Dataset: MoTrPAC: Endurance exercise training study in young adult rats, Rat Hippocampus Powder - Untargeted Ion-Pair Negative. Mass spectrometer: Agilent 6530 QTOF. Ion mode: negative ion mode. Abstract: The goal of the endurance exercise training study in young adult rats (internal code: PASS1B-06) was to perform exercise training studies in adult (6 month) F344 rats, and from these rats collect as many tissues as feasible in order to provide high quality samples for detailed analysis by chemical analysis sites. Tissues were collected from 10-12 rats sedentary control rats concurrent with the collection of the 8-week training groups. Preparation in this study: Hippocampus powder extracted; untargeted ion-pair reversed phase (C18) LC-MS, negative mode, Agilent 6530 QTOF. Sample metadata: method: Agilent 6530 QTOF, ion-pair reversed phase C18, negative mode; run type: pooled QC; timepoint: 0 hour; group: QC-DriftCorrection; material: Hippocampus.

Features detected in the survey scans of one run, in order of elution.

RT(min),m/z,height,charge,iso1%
14.79,1050.603,4.6e3,-,-
14.79,960.577,4.1e3,-,-
14.79,253.216,3.7e3,-,-
14.79,845.181,3.3e3,-,-
14.79,1047.629,2.7e3,-,-
14.79,472.003,2.2e3,-,-
14.79,1091.650,2.2e3,-,-
14.79,469.027,2.1e3,-,-
14.79,930.159,2.0e3,-,-
14.79,672.253,1.8e3,-,-
14.79,822.612,1.7e3,-,-
14.79,1100.109,1.4e3,-,-
14.79,1104.025,1.1e3,-,-
14.79,882.617,1.1e3,-,-
14.80,894.459,1.1e3,-,-
14.82,920.518,2.7e3,-,-
14.84,496.276,4.2e3,-,-
14.84,1049.485,4.1e3,-,-
14.84,688.234,3.9e3,-,-
14.84,872.386,3.8e3,1,62
14.84,892.449,3.8e3,-,-
14.84,665.045,3.7e3,1,32
14.84,957.358,2.5e3,1,71
14.84,651.330,2.4e3,-,-
14.84,1071.466,2.4e3,1,76
14.84,323.165,2.3e3,-,-
14.84,667.574,2.2e3,1,45
14.84,492.129,1.9e3,-,-
14.84,770.232,1.7e3,-,-
14.84,773.206,1.7e3,-,-
14.84,836.390,1.7e3,-,-
14.84,388.152,1.2e3,-,-
14.84,450.231,1.0e3,-,-
14.84,727.536,1.0e3,-,-
14.85,1067.529,4.8e3,1,73
14.85,699.402,4.7e3,-,-
14.85,507.235,4.1e3,-,-
14.85,826.408,3.8e3,-,-
14.85,489.153,3.5e3,-,-
14.85,389.280,3.4e3,-,-
14.85,730.566,3.3e3,-,-
14.85,1025.486,3.2e3,1,62
14.85,673.308,2.8e3,1,50
14.85,470.228,2.6e3,-,-
14.85,840.126,2.4e3,-,-
14.85,685.301,2.0e3,-,-
14.85,953.424,2.0e3,1,59
14.85,772.242,2.0e3,-,-
14.85,848.389,1.8e3,1,65
14.85,835.449,1.7e3,-,-
14.85,1047.466,1.6e3,-,-
14.85,861.189,1.6e3,-,-
14.85,769.273,1.4e3,-,-
14.85,592.259,1.3e3,-,-
14.85,132.913,1.3e3,-,-
14.85,843.251,1.2e3,-,-
14.85,854.432,1.2e3,-,-
14.85,787.552,1.1e3,-,-
14.87,552.289,5.2e3,-,-
14.87,670.184,4.9e3,1,23
14.87,1043.533,3.3e3,1,69
14.87,494.260,2.8e3,-,-
14.87,755.156,2.6e3,-,-
14.87,554.260,2.2e3,-,-
14.87,468.994,1.8e3,-,-
14.87,1038.394,1.7e3,-,-
14.87,581.076,1.6e3,-,-
14.87,818.440,1.5e3,-,-
14.87,776.218,1.4e3,-,-
14.87,660.298,1.1e3,-,-
14.90,851.472,1.9e3,-,-
14.92,834.987,3.1e3,-,-
14.92,750.017,2.4e3,-,-
14.92,919.960,2.0e3,-,-
14.92,810.539,2.0e3,-,-
14.92,558.253,1.5e3,-,-
14.92,497.277,1.5e3,-,-
14.92,826.723,1.4e3,-,-
14.92,491.285,1.3e3,-,-
14.92,592.350,1.3e3,-,-
14.92,513.954,1.2e3,-,-
14.92,415.322,1.1e3,-,-
14.94,983.922,3.8e3,-,-
14.94,799.215,2.2e3,-,-
14.94,893.453,2.1e3,-,-
14.94,621.261,1.9e3,1,49
14.94,715.248,1.7e3,-,-
14.94,1004.931,1.6e3,-,-
14.94,475.293,1.5e3,-,-
14.94,865.129,1.4e3,-,-
14.94,574.125,1.3e3,-,-
14.94,741.753,1.2e3,-,-
14.94,474.943,1.2e3,-,-
14.95,411.212,2.8e3,-,-
14.95,1091.529,2.8e3,1,57
14.95,711.272,2.4e3,-,-
14.95,631.282,2.3e3,-,-
14.95,969.159,1.7e3,-,-
14.95,689.239,1.3e3,-,-
15.00,607.326,5.0e3,-,-
15.00,656.266,4.1e3,-,-
15.00,685.353,3.3e3,-,-
15.00,688.327,2.3e3,-,-
15.00,1030.208,2.2e3,-,-
15.00,1115.186,2.2e3,-,-
15.00,766.356,1.9e3,-,-
15.00,772.304,1.7e3,-,-
15.00,402.298,1.6e3,-,-
15.00,822.610,1.6e3,-,-
15.00,667.255,1.3e3,-,-
15.00,495.333,1.1e3,-,-
15.02,389.309,4.5e3,-,-
15.02,607.265,3.2e3,-,-
15.02,543.308,2.4e3,-,-
15.02,557.290,2.4e3,1,56
15.02,297.153,2.3e3,-,-
15.02,387.026,2.2e3,-,-
15.02,390.000,1.9e3,-,-
15.02,667.624,1.7e3,-,-
15.02,727.375,1.7e3,-,-
15.02,1052.337,1.6e3,1,51
15.02,621.302,1.4e3,-,-
15.02,787.611,1.2e3,-,-
15.02,298.157,1.1e3,-,-
15.02,316.920,1.1e3,-,-
15.03,469.029,2.7e3,-,-
15.03,540.333,2.2e3,-,-
15.03,476.278,2.1e3,-,-
15.03,1184.701,1.8e3,-,-
15.03,283.264,1.7e3,-,-
15.03,495.299,1.7e3,-,-
15.03,727.641,1.6e3,-,-
15.03,1052.619,1.5e3,1,70
15.03,996.742,1.5e3,-,-
15.03,474.978,1.4e3,-,-
15.03,545.289,1.1e3,-,-
15.03,255.232,1.1e3,-,-
15.03,468.282,1.0e3,-,-
15.05,591.292,4.9e3,1,34
15.05,666.299,4.0e3,1,34
15.05,679.246,4.0e3,1,32
15.05,660.349,3.7e3,1,28
15.05,470.261,3.4e3,1,43
15.05,809.600,3.3e3,1,51
15.05,663.324,3.2e3,1,43
15.05,143.991,2.5e3,-,-
15.05,858.530,2.5e3,-,-
15.05,496.269,2.4e3,-,-
15.05,583.327,2.4e3,-,-
15.05,573.303,2.4e3,1,45
15.05,921.230,2.2e3,1,56
15.05,493.338,2.1e3,-,-
15.05,764.223,2.1e3,-,-
15.05,679.110,2.1e3,1,30
15.05,849.200,1.8e3,-,-
15.05,657.273,1.6e3,-,-
15.05,676.273,1.5e3,-,-
15.05,554.005,1.4e3,-,-
15.05,511.015,1.2e3,-,-
15.07,494.296,3.2e3,-,-
15.07,599.315,3.2e3,1,31
15.07,836.253,2.9e3,-,-
15.07,679.305,2.9e3,-,-
15.07,751.274,2.9e3,-,-
15.07,730.620,2.6e3,1,56
15.07,519.365,2.4e3,-,-
15.07,741.808,2.2e3,-,-
15.07,764.087,1.7e3,-,-
15.07,1006.206,1.5e3,-,-
15.07,911.763,1.5e3,-,-
15.07,934.179,1.5e3,-,-
15.07,141.017,1.4e3,-,-
15.07,475.328,1.3e3,-,-
15.07,849.065,1.3e3,-,-
15.07,485.280,1.1e3,-,-
15.08,681.296,2.9e3,-,-
15.08,683.287,1.8e3,1,39
15.10,647.269,1.8e3,-,-
15.12,711.328,3.0e3,-,-
15.12,389.280,2.9e3,-,-
15.12,579.307,2.7e3,-,-
15.12,606.280,2.7e3,-,-
15.12,628.314,2.6e3,-,-
15.12,486.838,1.9e3,-,-
15.12,709.355,1.5e3,-,-
15.12,497.276,1.4e3,-,-
15.12,984.920,1.3e3,-,-
15.12,680.304,1.2e3,-,-
15.12,508.181,1.2e3,-,-
15.12,673.315,1.1e3,-,-
15.13,452.244,5.2e3,1,26
15.13,631.288,2.6e3,-,-
15.13,540.291,1.8e3,-,-
15.13,537.215,1.5e3,-,-
15.13,803.269,1.5e3,-,-
15.13,569.277,1.4e3,-,-
15.13,694.339,1.4e3,-,-
15.13,722.281,1.4e3,-,-
15.13,475.293,1.1e3,-,-
15.13,595.339,1.1e3,-,-
15.15,982.133,4.8e3,1,37
15.15,834.467,4.4e3,1,46
15.15,1067.103,4.1e3,1,40
15.15,573.377,4.0e3,1,34
15.15,724.247,3.6e3,1,36
15.15,388.223,3.3e3,-,-
15.15,1152.075,3.0e3,1,35
15.15,607.215,3.0e3,-,-
15.15,1049.596,2.9e3,-,-
15.15,480.273,2.5e3,-,-
15.15,919.440,1.8e3,-,-
15.15,806.244,1.8e3,-,-
15.15,727.319,1.6e3,-,-
15.15,1017.538,1.4e3,-,-
15.15,809.217,1.3e3,1,59
15.15,731.565,1.3e3,-,-
15.15,510.976,1.2e3,-,-
15.15,891.216,1.2e3,-,-
15.15,467.250,1.0e3,-,-
15.15,550.990,1.0e3,-,-
15.17,381.203,4.8e3,-,-
15.17,591.247,3.6e3,-,-
15.17,327.171,3.4e3,-,-
15.17,470.226,3.0e3,-,-
15.17,143.981,2.4e3,-,-
15.17,471.968,2.3e3,-,-
15.17,764.166,2.2e3,-,-
15.17,718.299,2.2e3,1,47
15.17,474.941,2.1e3,-,-
15.17,911.693,2.0e3,-,-
15.17,112.977,1.8e3,-,-
15.17,573.263,1.8e3,-,-
15.17,644.256,1.7e3,-,-
15.17,528.433,1.6e3,-,-
15.17,820.455,1.6e3,1,60
15.17,425.149,1.1e3,-,-
15.22,924.372,4.3e3,1,45
15.22,425.258,3.3e3,-,-
15.22,386.195,2.2e3,-,-
15.22,996.740,2.0e3,-,-
15.22,231.944,1.7e3,-,-
15.22,911.765,1.5e3,-,-
15.22,760.428,1.4e3,-,-
15.22,708.408,1.3e3,-,-
15.23,526.296,4.9e3,-,-
15.23,458.349,4.6e3,1,34
15.23,527.337,4.0e3,-,-
15.23,301.218,3.7e3,-,-
15.23,568.325,2.8e3,1,48
15.23,607.337,2.6e3,-,-
15.23,801.234,2.2e3,-,-
15.23,716.257,2.1e3,-,-
15.23,733.226,2.1e3,-,-
15.23,549.319,1.8e3,-,-
15.23,383.221,1.7e3,-,-
15.23,141.017,1.7e3,-,-
15.23,886.213,1.6e3,-,-
15.23,390.000,1.4e3,-,-
15.23,631.335,1.4e3,-,-
15.23,1068.653,1.2e3,-,-
15.23,706.393,1.2e3,-,-
15.23,818.204,1.2e3,-,-
15.25,923.247,4.3e3,1,34
15.25,999.642,3.9e3,1,38
15.25,481.330,3.8e3,-,-
15.25,1008.224,3.4e3,-,-
15.25,543.328,3.3e3,-,-
15.25,981.020,3.1e3,-,-
15.25,1189.661,3.1e3,1,59
15.25,648.249,3.0e3,-,-
15.25,540.350,2.8e3,-,-
15.25,750.318,2.5e3,-,-
15.25,744.371,2.4e3,1,40
15.25,469.285,2.4e3,-,-
15.25,1093.201,2.3e3,-,-
15.25,723.382,1.9e3,1,49
15.25,1178.178,1.8e3,-,-
15.25,566.347,1.8e3,-,-
15.25,460.281,1.6e3,-,-
15.25,494.331,1.5e3,-,-
15.25,461.365,1.5e3,-,-
15.25,645.277,1.5e3,-,-
15.25,561.300,1.4e3,-,-
15.25,566.501,1.4e3,-,-
15.25,758.346,1.3e3,-,-
15.25,399.324,1.3e3,-,-
15.25,545.282,1.3e3,-,-
15.25,622.354,1.0e3,-,-
15.25,410.163,1.0e3,-,-
15.27,798.564,5.2e3,1,46
15.27,461.293,4.5e3,1,32
15.27,389.309,3.9e3,-,-
15.27,528.474,3.8e3,1,32
15.27,747.344,2.7e3,1,34
15.27,652.382,2.6e3,-,-
15.27,974.630,2.5e3,1,49
15.27,506.325,2.3e3,-,-
15.27,720.404,2.3e3,-,-
15.27,513.310,1.7e3,-,-
15.27,772.359,1.6e3,-,-
15.27,161.093,1.6e3,-,-
15.27,628.360,1.6e3,1,48
15.27,829.345,1.4e3,-,-
15.27,526.459,1.3e3,-,-
15.27,832.318,1.3e3,-,-
15.27,337.236,1.2e3,-,-
15.27,493.337,1.2e3,-,-
15.27,398.327,1.1e3,-,-
15.27,788.616,1.0e3,-,-
15.28,633.353,3.1e3,1,39
15.28,613.287,3.0e3,1,33
15.28,1164.651,2.7e3,1,39
15.28,610.314,2.7e3,-,-
15.28,616.287,2.1e3,-,-
15.28,441.224,1.7e3,-,-
15.28,1160.674,1.6e3,-,-
15.28,1019.652,1.5e3,-,-
15.30,630.377,4.1e3,-,-
15.30,813.256,4.0e3,-,-
15.30,1023.644,3.0e3,1,81
15.30,748.551,2.6e3,-,-
15.30,622.235,2.0e3,-,-
15.30,854.550,2.0e3,-,-
15.30,656.497,1.8e3,-,-
15.30,857.529,1.6e3,-,-
15.30,491.324,1.3e3,-,-
15.30,1157.697,1.3e3,-,-
15.30,888.307,1.2e3,-,-
15.30,754.390,1.0e3,-,-
15.32,724.302,4.8e3,1,45
15.32,143.992,4.3e3,-,-
15.32,950.388,3.7e3,1,41
15.32,804.536,3.4e3,-,-
15.32,391.208,3.0e3,-,-
15.32,1032.593,2.7e3,1,43
15.32,394.182,2.1e3,-,-
15.32,1004.339,1.9e3,1,49
15.32,806.501,1.8e3,-,-
15.32,476.186,1.5e3,-,-
15.32,527.405,1.1e3,-,-
15.32,382.254,1.1e3,-,-
15.32,523.302,1.0e3,-,-
15.33,540.333,5.1e3,-,-
15.33,807.511,3.5e3,1,35
15.33,803.330,2.9e3,1,39
15.33,800.357,2.1e3,-,-
15.33,664.379,1.8e3,-,-
15.33,1034.612,1.8e3,-,-
15.33,820.517,1.6e3,1,51
15.33,477.393,1.5e3,-,-
15.33,1031.635,1.5e3,-,-
15.33,885.336,1.4e3,-,-
15.33,473.214,1.4e3,-,-
15.33,594.342,1.3e3,-,-
15.35,321.211,3.3e3,-,-
15.35,809.281,3.3e3,1,39
15.35,806.304,3.0e3,1,39
15.35,943.586,2.5e3,1,41
15.35,1045.666,2.3e3,1,75
15.35,990.586,2.2e3,1,52
15.35,351.221,2.0e3,-,-
15.35,987.611,1.7e3,1,57
15.35,1067.650,1.7e3,-,-
15.35,424.345,1.5e3,-,-
15.35,894.256,1.5e3,-,-
15.35,979.695,1.2e3,-,-
15.35,567.369,1.1e3,-,-
15.37,982.209,5.0e3,1,33
15.37,572.316,4.3e3,1,30
15.37,1067.186,3.4e3,1,43
15.37,902.532,2.5e3,-,-
15.37,946.557,2.4e3,-,-
15.37,485.283,2.0e3,-,-
15.37,608.354,1.9e3,-,-
15.37,713.401,1.8e3,-,-
15.37,487.339,1.6e3,-,-
15.37,814.258,1.3e3,-,-
15.37,405.222,1.3e3,-,-
15.37,710.424,1.2e3,-,-
15.37,381.246,1.1e3,-,-
15.37,991.632,1.1e3,-,-
15.37,983.674,1.1e3,-,-
15.37,742.272,1.1e3,-,-
15.38,973.627,4.3e3,-,-
15.38,506.290,4.2e3,1,28
15.38,484.365,3.2e3,1,36
15.38,899.559,3.0e3,1,45
15.38,569.342,2.9e3,-,-
15.38,811.503,2.8e3,1,40
15.38,1152.162,2.6e3,1,37
15.38,1030.352,2.3e3,1,51
15.38,413.291,2.0e3,-,-
15.38,906.563,1.8e3,-,-
15.38,699.382,1.8e3,1,52
15.38,950.593,1.7e3,-,-
15.38,891.280,1.4e3,-,-
15.38,994.616,1.2e3,-,-
15.38,583.256,1.1e3,-,-
15.40,556.309,3.8e3,-,-
15.40,903.584,2.7e3,-,-
